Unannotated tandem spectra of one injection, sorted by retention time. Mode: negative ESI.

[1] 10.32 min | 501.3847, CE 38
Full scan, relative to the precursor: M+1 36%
485.3911 100
483.3784 97
279.2184 92
485.3637 72
486.3937 62
227.1954 61
441.3863 40
486.3532 39
484.3663 38
439.3787 32

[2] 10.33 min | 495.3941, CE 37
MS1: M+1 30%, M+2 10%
169.1550 100
215.1593 90
197.1519 79
271.2208 67
297.2312 62
279.2265 58
495.3985 54
213.1465 48
272.2282 48
298.2339 43

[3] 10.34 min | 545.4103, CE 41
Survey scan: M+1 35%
267.1862 100
529.4124 99
429.3314 90
160.8371 89
249.1848 88
465.4065 86
143.0697 86
483.4087 77
295.2188 72
279.2275 67

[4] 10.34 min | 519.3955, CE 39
297.2340 100
251.2331 94
271.2234 76
503.3966 52
267.1883 47
249.1802 46
113.0932 42
251.2063 41
347.3001 33
162.8362 33

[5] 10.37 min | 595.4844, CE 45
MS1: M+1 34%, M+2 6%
279.2244 100
315.2446 97
297.2382 71
577.4769 66
595.4819 49
281.2419 41
578.4816 39
141.1245 36
280.2283 33
313.2228 32

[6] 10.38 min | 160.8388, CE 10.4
160.8382 100
142.9855 28
118.0238 26
101.9745 12
101.9883 3

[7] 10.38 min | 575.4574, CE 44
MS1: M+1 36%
157.0848 100
171.0927 78
181.1200 77
558.4540 66
557.4482 62
575.4650 62
297.2387 58
417.3233 57
403.3544 55
513.4621 51

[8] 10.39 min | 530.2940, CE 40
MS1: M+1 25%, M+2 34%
255.2267 100
256.2312 25
224.0632 11
168.0408 5
152.9895 4
257.2319 3
242.0769 2
242.0431 2
322.9870 2
205.9725 2

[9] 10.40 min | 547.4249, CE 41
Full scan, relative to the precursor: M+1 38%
531.4338 100
487.4425 79
279.2292 65
113.0937 63
271.2196 59
295.2228 53
532.4117 52
405.3661 50
171.0988 46
277.2048 44

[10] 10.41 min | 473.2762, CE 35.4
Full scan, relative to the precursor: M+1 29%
473.2713 100
205.1537 15
457.2462 7
458.2465 5
431.3696 4
197.8667 4
414.9730 3
326.9819 3
414.3702 3
222.9948 3

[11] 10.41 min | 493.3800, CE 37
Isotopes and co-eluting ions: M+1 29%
271.2208 100
225.2189 88
272.2195 22
169.1509 18
226.2216 17
279.2301 17
113.0920 16
281.2370 15
297.2391 13
451.4102 13

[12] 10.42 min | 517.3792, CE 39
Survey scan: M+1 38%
297.2325 100
251.2310 100
295.2168 60
249.2164 32
239.1599 28
296.2254 25
141.1244 21
298.2452 21
249.1865 21
271.2051 18

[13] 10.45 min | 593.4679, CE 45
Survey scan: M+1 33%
279.2243 100
297.2340 95
315.2466 84
313.2315 44
577.4758 35
281.2407 28
280.2263 22
171.0984 21
559.4586 18
141.1250 18

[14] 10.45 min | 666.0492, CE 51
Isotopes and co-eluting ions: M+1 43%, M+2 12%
666.0472 100
184.0358 69
358.9944 35
620.0540 33
221.0516 30
359.9927 25
179.0070 22
621.0520 20
636.0481 18
222.0500 12

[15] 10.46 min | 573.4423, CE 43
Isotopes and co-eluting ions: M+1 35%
295.2213 100
279.2252 78
277.2091 70
171.0976 66
557.4433 65
297.2329 63
181.1174 44
125.0919 31
157.0818 29
296.2227 29

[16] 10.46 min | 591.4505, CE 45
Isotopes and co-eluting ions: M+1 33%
297.2343 100
315.2457 91
295.2216 70
279.2262 67
171.0977 50
313.2300 47
277.2100 33
575.4604 29
201.1032 29
577.4791 29

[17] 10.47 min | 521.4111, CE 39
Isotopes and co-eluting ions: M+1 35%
271.2212 100
267.1855 98
225.2140 67
197.1901 49
225.1876 39
253.2115 34
268.1939 32
505.4193 32
113.0925 29
251.1968 28

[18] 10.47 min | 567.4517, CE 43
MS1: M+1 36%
271.2181 100
225.2159 87
315.2449 81
226.2202 39
313.2329 35
297.2367 28
272.2224 25
171.0957 21
316.2499 20
253.2009 19

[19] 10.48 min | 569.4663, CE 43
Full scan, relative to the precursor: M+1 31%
315.2448 100
271.2213 64
297.2395 52
225.2156 39
316.2531 36
295.2216 35
125.0944 19
225.1807 19
279.2258 19
272.2261 18

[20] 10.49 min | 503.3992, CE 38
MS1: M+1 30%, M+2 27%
279.2271 100
485.3935 79
281.2368 78
487.4100 60
485.3649 49
441.4054 45
486.4033 44
503.4028 33
181.1174 30
224.0595 25

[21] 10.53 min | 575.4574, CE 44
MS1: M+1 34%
297.2364 100
279.2145 57
277.2099 53
557.4435 53
298.2364 46
155.1026 41
295.2228 41
559.4661 39
557.3975 36
171.0977 36

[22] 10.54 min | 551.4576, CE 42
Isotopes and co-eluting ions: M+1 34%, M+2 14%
279.2263 100
507.4689 46
533.4506 39
271.2177 32
551.4532 29
534.4481 27
225.2218 26
489.4582 22
280.2280 18
271.1861 17

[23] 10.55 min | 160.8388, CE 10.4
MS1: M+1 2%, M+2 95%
160.8385 100
142.9960 16
118.0211 14
116.9942 12
102.9894 9

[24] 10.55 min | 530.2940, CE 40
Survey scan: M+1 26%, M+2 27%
255.2265 100
256.2278 17
224.0618 7
168.0357 4
513.4208 3
152.9907 3
257.2339 2
253.2140 2
469.4114 2
469.4343 2

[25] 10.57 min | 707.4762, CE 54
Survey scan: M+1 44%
168.0381 100
169.0401 3
659.5034 2
170.0435 1
660.5013 1

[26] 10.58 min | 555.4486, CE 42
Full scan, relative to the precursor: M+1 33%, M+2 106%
283.2556 100
281.2431 58
463.4119 18
495.4424 17
279.2247 17
224.0610 16
539.4179 15
221.1500 14
280.2303 11
168.0320 9

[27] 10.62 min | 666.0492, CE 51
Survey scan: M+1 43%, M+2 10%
666.0461 100
184.0353 88
358.9944 54
620.0542 41
221.0533 32
621.0583 32
249.0398 24
359.9947 22
179.0043 19
515.0347 16

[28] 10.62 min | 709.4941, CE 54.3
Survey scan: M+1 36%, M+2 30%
168.0386 100
169.0374 5
659.4971 3
660.5104 1

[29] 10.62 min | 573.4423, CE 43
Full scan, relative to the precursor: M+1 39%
295.2196 100
297.2357 65
277.2094 37
279.2182 29
557.4445 19
296.2209 19
251.2319 17
171.0991 14
141.1257 10
298.2435 10

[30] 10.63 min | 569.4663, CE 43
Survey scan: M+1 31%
315.2478 100
271.2219 83
225.2122 76
295.2229 56
297.2361 51
226.2222 30
316.2506 25
171.0992 23
271.1814 21
253.2142 19

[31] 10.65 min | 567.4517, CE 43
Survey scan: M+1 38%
271.2200 100
315.2457 78
225.2153 75
297.2373 35
283.2547 31
313.2309 25
315.2015 23
253.2133 21
272.2234 18
316.2540 14

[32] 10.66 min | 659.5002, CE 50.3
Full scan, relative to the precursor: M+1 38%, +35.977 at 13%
168.0366 100
140.0041 15
169.0433 7
182.9951 3
255.2289 2
373.0000 2
170.0462 2
352.9814 2
507.4259 2
356.9899 2

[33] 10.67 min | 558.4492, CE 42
283.2528 100
541.4478 52
497.4633 38
284.2588 25
540.4439 24
496.4520 21
542.4553 18
498.4709 14
181.1194 12
279.2215 10

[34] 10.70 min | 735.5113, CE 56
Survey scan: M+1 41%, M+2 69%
168.0385 100
169.0395 4
685.5132 2
255.2285 1
279.2283 1

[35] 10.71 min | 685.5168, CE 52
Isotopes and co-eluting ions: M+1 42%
168.0385 100
169.0381 3
253.2080 1
253.1937 1
447.2795 1
255.2290 1

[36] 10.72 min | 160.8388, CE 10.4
160.8384 100
119.0071 30
116.8965 13
102.8674 6

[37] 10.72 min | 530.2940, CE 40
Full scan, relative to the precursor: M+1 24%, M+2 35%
255.2247 100
256.2284 19
224.0609 8
242.0738 3
168.0396 3
515.4328 3
152.9730 3
152.9906 3
471.4338 2
194.0206 2

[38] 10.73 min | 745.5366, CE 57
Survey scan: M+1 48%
168.0376 100
169.0382 3
169.0204 2
140.0100 2
122.9754 2
687.5374 2
687.4685 1

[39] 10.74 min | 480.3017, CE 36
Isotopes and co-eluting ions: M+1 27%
255.2239 100
256.2215 15
224.0670 7
168.0400 4
284.2588 4
242.0614 4
321.9479 4
311.0083 3
116.0675 3
283.2610 3

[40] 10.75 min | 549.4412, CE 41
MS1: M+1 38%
271.2213 100
225.2181 84
295.2236 49
507.4657 43
533.4488 40
297.2356 38
253.2046 27
251.2311 19
279.2328 18
489.4594 16

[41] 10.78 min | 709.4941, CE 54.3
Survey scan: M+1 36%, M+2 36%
168.0383 100
169.0358 5
659.5059 2
170.0406 2
660.5096 2
279.2264 2
659.4683 2
199.1626 1

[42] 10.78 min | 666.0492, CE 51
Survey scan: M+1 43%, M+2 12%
666.0458 100
184.0332 60
221.0558 26
621.0579 25
358.9851 25
620.0493 23
636.0544 16
359.9862 15
250.0599 14
435.0056 14

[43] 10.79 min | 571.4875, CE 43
295.2227 100
297.2011 82
279.2266 68
295.1973 59
297.2390 54
113.0220 50
125.0803 50
168.0410 45
164.0600 40
208.9818 38

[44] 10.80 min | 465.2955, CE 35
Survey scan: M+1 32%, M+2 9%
465.2909 100
436.9843 11
138.9623 9
161.0202 9
278.9786 8
337.1279 8
266.9816 8
378.9623 7
269.2317 6
408.9658 6

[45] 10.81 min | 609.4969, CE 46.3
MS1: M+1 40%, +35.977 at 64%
519.4653 100
537.4797 69
520.4655 34
538.4781 25
517.4525 22
535.4646 10
518.4592 8
536.4707 5
475.4547 5
536.4315 4

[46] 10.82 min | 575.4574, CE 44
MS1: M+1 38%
297.2313 100
533.4871 76
295.2173 71
251.2328 60
559.4697 59
298.2425 54
295.1816 47
101.0585 42
120.9786 41
279.1906 39

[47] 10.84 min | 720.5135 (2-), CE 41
303.2238 100
168.0368 88
673.5125 51
304.2271 16
436.2693 12
259.2373 11
196.0321 8
279.2259 8
418.2658 8
140.0087 7

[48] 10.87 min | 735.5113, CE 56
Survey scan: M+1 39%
168.0390 100
169.0434 3
687.5301 2
255.2262 1

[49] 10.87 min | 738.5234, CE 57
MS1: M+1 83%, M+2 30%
168.0374 100
169.0374 8
279.2214 6
255.2295 4
170.0408 4
140.0085 3
688.5415 2
281.2363 2
255.1935 2
152.9913 1

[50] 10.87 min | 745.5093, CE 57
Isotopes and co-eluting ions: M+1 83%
168.0383 100
303.2284 5
140.0060 4
169.0426 4
279.2262 3
196.0356 3
152.9964 3
687.5292 2
122.9870 2
196.0108 2

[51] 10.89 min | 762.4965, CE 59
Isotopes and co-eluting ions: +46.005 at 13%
168.0376 100
255.2267 42
279.2251 37
152.9933 15
227.1981 13
253.2137 12
303.2265 12
140.0071 9
281.2397 9
196.0322 8

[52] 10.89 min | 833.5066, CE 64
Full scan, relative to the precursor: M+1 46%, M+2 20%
255.2258 100
279.2256 69
241.0056 49
152.9909 36
280.2297 20
256.2291 16
281.2354 14
222.9960 7
283.2584 6
253.2098 5

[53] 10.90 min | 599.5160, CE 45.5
460.0277 100
168.0312 89
545.4963 88
362.2375 75
326.9523 72
429.9616 63
312.0287 61
168.0863 60
296.9785 60
561.4536 58

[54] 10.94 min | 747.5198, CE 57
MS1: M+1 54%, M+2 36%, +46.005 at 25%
168.0373 100
687.5346 8
303.2026 8
303.1832 5
115.0763 5
163.0110 5
664.4582 5
175.1465 5
169.0357 4
170.0381 4

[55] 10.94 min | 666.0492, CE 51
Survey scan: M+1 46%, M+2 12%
666.0481 100
184.0336 62
620.0613 35
358.9872 33
621.0571 29
249.0532 22
359.9966 19
184.0071 17
221.0556 17
179.0063 17

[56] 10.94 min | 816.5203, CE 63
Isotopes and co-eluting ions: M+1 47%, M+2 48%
255.2273 100
279.2241 78
303.2222 42
168.0387 27
280.2305 24
305.2376 20
224.0584 14
256.2307 13
281.2397 8
259.2381 8

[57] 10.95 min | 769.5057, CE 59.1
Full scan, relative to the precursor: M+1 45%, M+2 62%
279.2259 100
255.2250 48
281.2354 47
168.0409 46
115.0760 28
305.2386 25
280.2339 25
279.1882 23
140.0026 17
255.1794 17

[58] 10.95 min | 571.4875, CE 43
153.1111 100
537.4814 93
118.9917 89
141.1255 63
162.8146 62
286.0122 59
357.9886 55
278.9933 49
475.4229 47
248.9699 47

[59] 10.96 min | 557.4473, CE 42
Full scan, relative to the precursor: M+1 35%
283.2509 100
541.4514 52
497.4697 42
539.4418 29
498.4684 28
497.4148 27
541.3864 25
539.3627 21
181.1069 20
242.0582 20

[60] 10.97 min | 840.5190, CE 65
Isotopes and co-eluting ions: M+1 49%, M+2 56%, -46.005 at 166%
255.2263 100
279.2236 70
168.0392 38
303.2245 30
280.2316 20
281.2371 18
256.2291 15
224.0607 12
283.2414 10
304.2285 8

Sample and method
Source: Homo sapiens
Acquired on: Agilent 6550 QTOF
Sample: material: follicular fluid; clinical group: unexplained infertility; method: RPLC negative mode; fertility status: UI; sample source: Follicular fluid
Dataset: Dysregulated Follicular Fluid Metabolism in Women with Unexplained Infertility
Accession: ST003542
